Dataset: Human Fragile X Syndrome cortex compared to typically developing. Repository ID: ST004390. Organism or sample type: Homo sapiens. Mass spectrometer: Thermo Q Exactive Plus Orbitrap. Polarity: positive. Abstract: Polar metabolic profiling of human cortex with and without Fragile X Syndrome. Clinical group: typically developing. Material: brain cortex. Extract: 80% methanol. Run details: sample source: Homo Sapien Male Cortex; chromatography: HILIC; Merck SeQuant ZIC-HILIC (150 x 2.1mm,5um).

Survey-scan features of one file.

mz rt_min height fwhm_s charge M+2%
113.108 13.25 2.0e6 7 - -
175.111 13.25 1.3e6 27 - -
74.097 13.42 4.6e6 238 - -
113.108 13.71 2.2e6 35 - -
113.108 13.93 2.0e6 6 - -
118.086 13.95 7.0e6 7 - -
88.076 13.98 3.8e6 248 - -
88.076 14.20 3.8e6 7 - -
74.097 14.37 4.7e6 22 - -
74.097 14.44 4.4e6 22 - -
88.076 14.56 4.0e6 12 - -
118.086 14.66 7.4e6 132 - -
113.108 14.66 2.3e6 72 - -
74.097 14.73 4.3e6 10 - -
123.055 14.86 2.3e6 41 - -
88.076 15.00 4.1e6 23 - -
74.097 15.15 4.7e6 18 - -
113.108 15.22 2.2e6 54 - -
88.076 15.34 4.1e6 16 - -
157.079 15.42 2.0e6 6 - -
123.055 15.64 2.4e6 42 - -
74.097 15.78 4.1e6 16 - -
171.149 15.83 3.9e6 463 - -
123.055 15.90 2.5e6 20 - -
88.076 15.95 4.2e6 38 - -
74.097 16.02 4.2e6 20 - -
88.076 16.20 4.2e6 20 - -
123.055 16.22 2.5e6 16 - -
